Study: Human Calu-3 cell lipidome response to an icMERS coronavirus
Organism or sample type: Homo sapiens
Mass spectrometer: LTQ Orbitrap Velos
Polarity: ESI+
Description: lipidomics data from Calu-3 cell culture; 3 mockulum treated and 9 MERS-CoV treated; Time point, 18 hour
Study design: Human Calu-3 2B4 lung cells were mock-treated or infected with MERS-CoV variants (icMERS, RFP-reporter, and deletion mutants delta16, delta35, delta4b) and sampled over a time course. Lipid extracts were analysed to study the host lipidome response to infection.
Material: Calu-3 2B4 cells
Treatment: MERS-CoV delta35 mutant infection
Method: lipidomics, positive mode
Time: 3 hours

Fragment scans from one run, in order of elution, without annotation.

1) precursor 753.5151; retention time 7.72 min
>40%: [376.2583,377.2614,378.2569]

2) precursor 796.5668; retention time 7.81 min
>40%: [551.3590,711.4243,765.3295,778.4463]
10-40%: [197.0903,222.0700,310.3209,317.9077,361.4136,398.4638,421.2510,465.2489,485.2037,508.8466,509.7638,511.3472,531.5861,556.0250,589.8245,605.6017,611.6516,636.1553,643.6335,655.7128,677.4014,698.7252,712.6173,727.2781,737.7032,739.5931,749.4547,753.3693,761.7632]
<10%: [467.2955,737.0781,759.9982]

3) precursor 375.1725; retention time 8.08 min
>40%: [293.1609,302.2618,358.3100]
10-40%: [209.1857]
<10%: [343.2531]

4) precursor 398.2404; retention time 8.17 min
>40%: [380.3354,381.3393]
10-40%: [145.9169,245.1739,255.2321,262.0720,276.1040,286.3387,340.3279,345.3277,352.7649,370.2773,371.0164,379.3220,389.8137]
<10%: [128.0726,134.0956,142.0809,162.8867,166.1720,173.9703,224.0850,287.3294,297.2389,313.2658,314.2229,324.2075,338.2445,339.0968,353.3708,354.1489,368.3099]

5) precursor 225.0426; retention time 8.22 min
>40%: [207.1542,209.0806]
10-40%: [167.2049,189.2347,208.1873,211.0396]
<10%: [71.0380,99.1274,100.0899,105.0621,109.0988,113.0970,122.9600,124.9309,126.0314,128.0934,135.0387,137.1157,147.1836,151.0674,153.8483,155.0302,157.1295,166.1370,169.1628,171.1797,182.0951,183.1302,209.9789]

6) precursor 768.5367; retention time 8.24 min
>40%: [393.3562,751.3969]
10-40%: [342.3507,361.4172,376.3519,465.3916,483.1408,485.3171,594.3907,670.7214,684.1763,725.1030]
<10%: [505.4822,513.2023,628.3770,681.5679,708.5289]

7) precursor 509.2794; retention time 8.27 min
>40%: [449.2022,453.2875]
10-40%: [377.4191,408.2176,437.1691,454.3506,473.3312,491.2332,492.2662]
<10%: [134.1651,165.0102,185.2225,237.1603,269.3062,278.1618,295.1880,307.3736,319.2328,337.3334,376.3598,387.2507,389.3489,395.3456,405.2148,407.3824,421.0345,438.3997,440.4859,450.0073,451.3247,452.0822,466.1644,476.4990,479.0249,501.4250,502.3548]

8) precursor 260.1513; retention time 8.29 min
>40%: [243.2233]
10-40%: [106.1390,242.2689,245.1148]
<10%: [88.0208,135.1465,155.0794,157.1788,165.1194,174.2276,175.1512,176.1837,177.0875,178.9817,189.9945,201.1625,203.0480,228.2157]

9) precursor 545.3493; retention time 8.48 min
>40%: [170.2160,471.5315,485.5646,487.4285,527.7086]
10-40%: [169.1198,182.0246,189.1085,225.1190,249.2032,307.1747,310.2663,324.3401,325.2900,327.2608,370.4555,376.4244,377.2921,397.4336,406.2543,421.3406,433.4518,438.8462,447.2708,449.4972,459.0278,467.4376,469.4305,488.0952,501.5730,507.9874,509.3187,510.4189,516.5320,520.1907,528.7441]

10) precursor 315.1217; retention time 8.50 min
>40%: [120.9101,140.9268,149.0600,257.1139,273.1837,280.2366,291.1741]

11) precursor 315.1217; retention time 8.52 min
>40%: [297.3087]
10-40%: [117.0534,149.1219,231.1464,279.2987,298.2432]
<10%: [71.0484,85.0823,99.0330,123.0104,146.1588,157.1126,169.0301,181.1200,185.0531,186.1902,187.1562,193.0443,197.0087,209.1189,212.1362,213.2399,227.2047,241.1640,243.1812,251.0459,255.2822,257.2423,259.1982,269.2815,270.2964,273.0595,277.3113,283.7853,295.7005]

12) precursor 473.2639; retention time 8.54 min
>40%: [455.3990,456.4154]
10-40%: [97.0908,156.1432,319.2433,329.2688,341.2794,350.2600,361.1880,388.2416,409.4208,413.3860,417.3300,441.5222]
<10%: [146.9740,164.8271,217.2547,254.2426,255.0671,257.2509,279.3023,280.3368,291.1074,320.2891,325.2397,333.1289,337.3034,353.3375,380.7330,381.3788,383.2571,391.2428,410.2767,426.4794,427.4463,429.1369]

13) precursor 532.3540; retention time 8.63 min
>40%: [375.1717,431.2340]
10-40%: [487.2966]
<10%: [319.1090,532.3534]

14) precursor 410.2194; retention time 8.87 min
>40%: [392.2711,393.2008]
10-40%: [156.1618,171.1025,280.2667,290.1210,327.2232,347.4070,350.2271,352.3033,364.9409,375.2596,395.3772]
<10%: [90.9709,100.1050,160.9975,192.1772,207.2079,209.2115,218.1329,238.2315,254.2680,274.1473,278.3352,292.1986,308.1737,322.2742,326.0055,333.3077,334.8084,335.6587,352.9380,356.3864,357.3446,366.1518,377.3705]

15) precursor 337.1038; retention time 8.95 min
>40%: [337.1043]
<10%: [149.0596]

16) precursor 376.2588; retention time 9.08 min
>40%: [320.1474]
10-40%: [293.1881,319.1554,358.3974]
<10%: [264.2158,294.3632,302.2135,316.2523,321.1318,357.7884,359.3633]

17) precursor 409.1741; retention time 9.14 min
>40%: [391.4308,392.2955,394.3596]
10-40%: [307.3079,309.2976,335.3219,349.2912,351.3553,363.3528,390.2253,393.2023]
<10%: [123.0158,138.0926,140.1829,142.9058,154.1482,164.9858,168.0138,183.1318,217.2394,235.1342,247.0921,255.2237,263.2679,276.2785,292.3658,293.1817,317.3417,321.3204,324.2429,327.4008,337.3301,365.3767,369.3635,374.2108,395.0441]

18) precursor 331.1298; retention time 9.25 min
>40%: [174.9996,275.0236]
10-40%: [231.0428,253.0358,271.2388,313.2328]
<10%: [82.9935,148.1886,159.0874,180.9638,185.2135,195.1953,226.8380,232.2295,255.2319,257.2353,270.2036,287.0334,289.3086,314.3040]

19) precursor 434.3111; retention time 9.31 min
>40%: [376.3432,389.3095,416.3167]
10-40%: [321.0027,322.9523,377.4626,378.3060,388.2494,390.3876,425.4489]
<10%: [99.1169,113.0283,114.9660,141.0818,146.9988,160.0991,163.0858,164.9650,184.0762,229.1817,249.0302,280.2221,322.1767,328.9361,334.3889,336.3119,338.3813,349.8646,352.3315,357.2544,371.1803,391.4474,398.4286,399.3439,406.6608,417.3884]

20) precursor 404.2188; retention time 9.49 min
>40%: [376.2380]
10-40%: [302.2090,386.3650,387.2988]
<10%: [109.0038,138.9629,167.0215,199.1055,205.1839,222.9128,249.8393,286.3324,287.2691,292.2855,293.2230,307.3012,320.2740,330.1980,332.2075,344.2589,347.1310,350.3347,380.9316]

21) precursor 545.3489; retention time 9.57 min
>40%: [305.2034,485.4183,511.4944,527.4628]
10-40%: [280.7857,323.2112,385.3414,387.2624,389.2601,394.4767,403.2812,404.3700,405.3964,407.7796,413.4237,427.3098,442.2602,446.3152,455.1534,469.3873,482.8794,487.5130,503.5528,512.5265,526.6509,528.5619,536.9376]
<10%: [146.0583,183.9832,311.3641,355.2719,429.1414,460.0914,463.2858,488.2675,501.3795]

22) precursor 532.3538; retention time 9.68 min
>40%: [375.1715,431.2336]
10-40%: [487.2962]
<10%: [319.1068,532.3530]

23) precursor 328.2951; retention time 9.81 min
>40%: [250.0941]
10-40%: [98.9835,105.0330,106.0363,149.0596,150.0625,171.0430,172.0471,206.0906,226.8864,249.0907]
<10%: [91.0538,92.0571,130.0719,205.0853,208.1200,290.2172,302.9331,310.1270,310.2834]

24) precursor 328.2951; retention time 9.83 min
>40%: [149.0601,206.1472,253.0973,283.2602,292.1932,293.2651,310.2808,311.2876]
10-40%: [105.0435,129.0382,130.1010,175.0317,202.1964,205.1129,207.1029,208.1178,209.1562,227.2229,250.1920,250.9877,252.0908,256.2144,268.1891,284.0353,286.3411,301.3719]
<10%: [106.0901,120.9808,137.0160,165.1095,167.0621,172.2023,193.0858,254.0493,256.9262,300.3297]

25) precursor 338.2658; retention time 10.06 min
>40%: [320.2608,321.3205]
10-40%: [278.2553,292.1519,293.3604]
<10%: [95.0072,105.0891,128.1654,136.0120,142.1786,147.0990,149.0753,156.1242,183.9387,185.0554,198.2419,205.1432,207.2464,212.1182,215.2006,216.1840,219.2321,222.2657,236.0565,238.2253,269.2076,284.2547,297.2775,302.2440]

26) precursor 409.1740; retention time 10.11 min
>40%: [391.2077]
10-40%: [140.1376,309.3404,349.2446,351.2240,356.3524,392.3193]
<10%: [123.0087,148.0654,183.2312,194.9258,217.1519,228.0945,230.1792,275.2127,277.1486,278.2179,292.2062,303.3374,304.1361,306.9165,310.1767,311.1209,315.1369,333.2046,335.2162,345.8998,352.9252,363.3004,365.4292,367.2157,373.2772,375.2278,381.2321,392.9685,400.8266]

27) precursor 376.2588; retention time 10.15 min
>40%: [293.2263,319.2067,320.2032]
10-40%: [209.1589,302.2935,331.3382,358.3509,359.3938]
<10%: [97.0493,145.1338,195.2293,222.1568,242.0662,264.1881,271.1810,274.2904,276.2299,291.3173,292.1879,303.3286,306.3631,316.3110,317.0947,321.1369,322.3058,324.3640,330.2693,332.1408,334.3459,341.1791,349.1372]

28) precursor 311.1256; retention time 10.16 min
>40%: [142.9383,311.1251]
10-40%: [233.0595]
<10%: [95.0849,105.0332,107.0488,121.1013,123.1157,128.9536,130.1752,138.1271,149.0593,153.1376,202.9217,205.1006,233.0962,252.2067]

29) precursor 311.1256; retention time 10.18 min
>40%: [293.2969]
10-40%: [275.3112,294.3310]
<10%: [123.1146,135.1558,137.1038,138.0429,139.0778,142.9406,149.0846,151.0402,165.1190,169.1251,181.1747,189.0803,195.1682,199.1694,203.0639,207.0441,213.1256,219.1897,223.1739,229.0491,231.1418,233.0394,237.1371,240.2699,251.2095,253.2572,276.3077,282.2668,283.1570]

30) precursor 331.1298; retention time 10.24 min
>40%: [175.0105,275.0028]
10-40%: [149.0823,231.1526,253.0932,271.3161,313.2912,314.2805]
<10%: [83.1153,84.0604,101.0525,125.0614,164.1564,181.0664,184.1267,189.0779,209.1306,227.1252,243.1446,245.1549,251.0935,255.0013,270.2885,273.2096,275.9088,279.3455,283.1711,285.1978,286.3386,287.0689,295.1320,322.3023]

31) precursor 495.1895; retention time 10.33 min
>40%: [439.1972]
10-40%: [369.3283,477.2788]
<10%: [393.2551,407.3843,420.3272,437.9994,440.0445,449.4609,453.1907,478.3834]

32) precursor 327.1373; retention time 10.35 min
>40%: [205.0688,309.1536]
10-40%: [105.0034,249.2097,251.0085]
<10%: [149.0868,207.0584,223.0823,255.2664,273.3052,281.2617,295.2203,310.1515]

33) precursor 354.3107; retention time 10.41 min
>40%: [102.9929,175.0547]
10-40%: [336.3716,337.2638]
<10%: [95.0028,256.2353,294.1863,295.1907,308.3478]

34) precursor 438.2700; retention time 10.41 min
>40%: [309.1997,375.2470,393.2568]
10-40%: [128.9533,308.1959,438.2699]
<10%: [131.9464,255.9941,280.1712,295.3634,311.3011,337.2289,360.1021,389.4611,420.3825]

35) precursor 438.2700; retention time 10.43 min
>40%: [393.3467,421.3002]
10-40%: [392.3632]
<10%: [318.2525,420.2577]

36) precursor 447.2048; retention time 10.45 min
>40%: [353.2794,391.2119]
10-40%: [289.1826,429.3869,430.3992,431.1871]
<10%: [99.0668,149.0400,273.2657,294.1805,297.3242,307.2622,346.4041,354.3087,387.2011,392.2763,401.4302,403.3189,413.4470]

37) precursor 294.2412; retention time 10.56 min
>40%: [277.2160,294.2401]
10-40%: [179.1426,259.2053]
<10%: [93.0697,95.0851,97.1015,99.0800,107.0853,109.1008,111.0799,119.0853,121.1008,123.1171,125.0961,128.9528,133.1013,135.1166,137.0959,139.1111,141.1270,147.1170,149.1322,151.1113,154.1224,159.1164,161.1324,163.1115,165.1270,175.1481,193.1585,196.1709,231.2104,241.1945,249.2209,276.2317]

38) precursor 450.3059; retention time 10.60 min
>40%: [392.2785]
10-40%: [365.3004,393.4157,394.2081,432.3325,433.3596]
<10%: [128.9447,157.8436,193.1169,204.1805,277.0181,300.7801,307.3155,308.3363,311.2112,333.3318,349.2840,364.2083,400.4788,402.2303,405.3747,406.4351,409.3033,415.4356,418.4609,423.1217,423.8968,434.3501,438.3866,442.0143]

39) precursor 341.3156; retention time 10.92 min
>40%: [191.1065,219.1012]
10-40%: [105.0330,128.1067,128.9534,149.0597,177.0908,323.2146,339.2105]
<10%: [105.9458,119.0860,195.1461,197.1137,239.2186,244.0433,269.2116,277.2162,287.2210,298.2130]

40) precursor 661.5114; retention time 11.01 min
>40%: [522.4604,643.6193]
10-40%: [474.4963]
<10%: [549.4747,587.5504,614.6984]
